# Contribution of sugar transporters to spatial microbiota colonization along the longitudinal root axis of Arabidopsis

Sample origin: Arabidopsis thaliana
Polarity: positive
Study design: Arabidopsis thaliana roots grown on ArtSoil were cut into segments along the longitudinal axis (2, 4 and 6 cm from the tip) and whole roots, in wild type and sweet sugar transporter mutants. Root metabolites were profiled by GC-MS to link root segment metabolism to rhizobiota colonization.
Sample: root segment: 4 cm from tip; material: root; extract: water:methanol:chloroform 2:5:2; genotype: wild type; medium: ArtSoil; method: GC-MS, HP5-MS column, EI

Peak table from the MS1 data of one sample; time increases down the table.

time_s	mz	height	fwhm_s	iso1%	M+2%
833	303.121	1.4e4	2	30	-
833	229.104	1.1e4	2	-	-
833	301.089	9.5e3	2	30	-
833	185.055	8.7e3	2	-	-
833	207.031	8.1e3	3	20	13
833	319.150	7.9e3	2	-	-
833	150.049	7.3e3	2	-	-
833	245.098	6.0e3	2	-	-
833	215.063	5.7e3	2	-	-
833	163.094	5.7e3	2	-	-
833	151.037	5.0e3	2	-	-
833	99.027	4.8e3	2	-	-
833	141.036	4.1e3	2	-	-
833	157.060	3.9e3	2	-	-
833	287.047	3.7e3	2	-	-
833	111.008	3.7e3	2	-	-
833	230.105	3.6e3	2	-	-
833	421.165	3.5e3	2	43	-
833	366.141	3.2e3	2	-	-
833	171.009	3.1e3	2	-	-
833	67.018	1.6e4	2	8	-
833	232.091	6.9e3	3	-	-
833	437.162	6.5e3	2	41	24
833	72.038	6.3e3	2	-	-
833	117.032	5.2e3	1	-	-
833	331.115	4.7e3	2	-	-
836	147.173	3.6e3	2	-	-
837	258.221	6.0e3	2	25	-
838	117.036	2.2e4	2	9	6
838	285.221	1.2e4	2	22	7
838	174.110	4.8e3	2	-	-
839	204.096	5.6e3	4	-	-
839	209.129	3.1e3	2	-	-
839	224.153	3.0e3	2	-	-
839	191.089	1.4e4	3	18	12
839	118.075	5.8e3	2	-	-
839	218.106	2.1e4	2	-	-
839	129.067	6.0e3	2	-	-
839	392.169	4.5e3	2	-	-
839	294.129	3.7e3	2	-	-
839	189.075	5.5e3	2	-	-
839	203.089	5.5e3	2	-	-
839	364.139	3.9e3	2	30	-
839	117.070	2.1e4	2	-	-
839	305.138	9.4e3	3	35	21
839	143.051	5.6e3	7	17	-
839	231.113	5.1e3	2	-	-
839	133.045	4.5e3	4	-	-
839	423.181	3.7e3	2	40	23
840	333.133	2.8e4	2	31	20
840	292.130	2.6e4	2	29	-
840	277.143	4.0e3	2	-	-
840	345.133	3.5e3	2	-	-
840	271.115	3.1e3	2	-	-
844	172.095	1.4e4	2	-	-
844	131.034	1.1e4	6	-	-
844	141.023	6.1e3	2	-	-
844	245.100	4.9e3	2	-	-
844	84.027	4.8e3	2	-	-
844	173.062	2.6e4	2	-	-
844	89.041	1.8e4	2	10	-
844	117.035	7.2e3	3	13	-
844	117.069	7.1e3	2	11	-
844	101.039	5.2e3	2	-	-
844	133.031	3.3e3	3	-	-
845	174.110	7.1e3	1	-	-
848	379.174	8.2e3	2	30	17
848	146.075	6.9e3	2	-	-
849	158.046	2.0e4	2	-	-
849	61.012	6.4e3	2	-	-
849	72.038	5.2e3	2	-	-
849	319.117	3.9e3	1	-	-
849	102.040	3.3e3	2	-	-
849	85.042	3.0e3	2	-	-
849	231.085	2.9e4	2	-	-
849	246.104	2.6e4	2	-	-
849	117.037	2.0e4	2	13	-
849	133.014	1.6e4	2	-	-
849	133.053	1.6e4	2	-	-
849	101.040	1.2e4	2	-	-
849	189.076	1.1e4	2	-	-
849	247.101	1.1e4	2	-	-
849	176.038	1.0e4	2	-	-
849	232.088	9.8e3	2	-	-
849	113.041	9.6e3	2	-	-
849	159.043	8.7e3	1	-	-
849	288.106	7.5e3	2	29	-
849	172.094	7.2e3	2	-	-
849	163.064	5.9e3	1	-	-
849	230.089	5.5e3	1	-	-
849	258.085	5.5e3	2	-	-
849	272.110	5.2e3	2	-	-
849	244.111	5.0e3	2	-	-
849	99.027	4.7e3	2	-	-
849	150.050	4.5e3	3	-	-
849	406.151	4.4e3	2	36	18
849	347.144	4.2e3	2	36	16
849	214.090	4.1e3	2	-	-
849	116.052	4.0e3	2	-	-
849	332.102	3.9e3	2	-	-
849	378.155	3.8e3	2	-	-
849	145.065	3.8e3	2	-	-
849	234.095	3.4e3	2	28	-
849	256.081	3.3e3	2	-	-
849	190.079	3.2e3	3	-	-
849	91.052	3.1e3	3	-	-
850	290.121	2.6e4	2	26	13
850	143.051	1.6e4	2	16	-
850	191.090	1.1e4	3	-	-
850	103.055	9.8e3	3	-	-
850	204.097	7.8e3	3	-	-
850	264.106	7.5e3	2	25	13
850	156.060	5.9e3	2	-	-
850	422.144	4.8e3	2	33	19
850	188.091	3.9e3	2	-	-
850	229.098	3.4e3	2	-	-
850	151.037	3.1e3	2	-	-
850	257.098	7.5e3	4	-	-
850	132.041	3.9e3	3	-	-
850	203.088	3.2e3	3	-	-
850	361.164	5.3e3	2	-	-
850	205.103	5.1e3	3	-	-
850	110.021	3.6e3	2	-	-
852	243.119	4.4e3	2	-	-
852	133.014	3.9e3	1	-	-
852	275.111	3.7e3	2	-	-
852	218.095	5.6e3	1	-	-
853	66.021	4.4e3	40	-	-
853	133.036	4.7e3	2	-	-
854	217.092	2.4e4	1	-	-
854	129.070	7.0e3	2	-	-
854	264.107	6.7e3	2	25	10
856	295.100	9.7e3	2	32	20
856	335.149	6.7e3	2	35	16
856	133.014	3.9e3	3	-	-
856	355.067	3.4e3	2	-	-
856	271.118	3.4e3	2	-	-
856	221.083	2.6e4	2	22	14
856	207.031	1.2e4	2	21	10
856	281.049	1.1e4	2	28	21
856	247.100	8.1e3	2	-	-
856	369.119	5.4e3	1	36	-
856	83.013	4.7e3	2	-	-
856	205.100	3.3e3	3	-	-
856	243.120	5.6e3	2	-	-
857	217.097	2.9e4	1	24	15
857	133.046	4.8e3	3	-	-
857	117.037	4.6e3	5	-	-
858	345.167	4.9e3	2	-	-
858	129.057	2.6e4	2	-	-
858	213.083	1.7e4	2	21	9
858	217.078	1.5e4	1	-	-
858	130.063	7.4e3	2	-	-
858	84.028	3.8e3	2	-	-
858	227.099	4.4e3	2	-	-
861	243.118	2.6e4	2	27	-
861	205.101	2.1e4	2	-	-
861	77.022	1.6e4	3	-	-
861	143.052	1.3e4	2	15	16
861	305.139	1.1e4	2	-	-
861	78.024	9.5e3	38	-	-
861	231.093	7.9e3	2	-	-
861	134.043	7.6e3	2	-	-
861	206.098	7.6e3	2	-	-
861	435.184	7.4e3	2	43	-
861	170.072	7.3e3	1	-	-
861	221.084	6.8e3	2	-	-
861	451.210	6.3e3	2	-	-
861	111.024	6.1e3	2	-	-
861	229.101	5.9e3	2	-	-
861	226.048	4.8e3	2	-	-
861	562.206	4.7e3	1	39	-
861	344.131	4.4e3	2	-	-
861	215.090	4.0e3	2	-	-
861	151.040	4.0e3	2	-	-
861	230.108	3.4e3	2	-	-
861	246.113	3.3e3	1	-	-
861	126.020	3.2e3	4	-	-
861	273.107	3.0e3	2	-	-
861	169.067	3.0e4	1	-	-
861	189.076	2.9e4	2	19	-
861	243.119	2.7e4	2	26	-
861	129.036	2.3e4	2	-	-
861	271.115	1.9e4	1	27	-
861	219.103	1.6e4	2	21	-
861	117.036	1.6e4	2	14	-
861	133.014	1.4e4	2	-	-
861	228.067	1.4e4	1	-	-
861	333.168	1.4e4	2	31	-
861	319.149	1.4e4	1	32	18
861	133.046	1.4e4	2	-	-
861	345.134	1.4e4	1	32	-
861	467.209	1.3e4	1	37	21
861	331.155	1.3e4	1	-	-
861	450.207	1.2e4	2	-	-
861	317.138	1.1e4	1	-	-
861	203.090	1.0e4	1	-	-
861	172.079	1.0e4	1	-	-
861	241.076	9.7e3	1	-	-
861	257.099	8.6e3	2	-	-
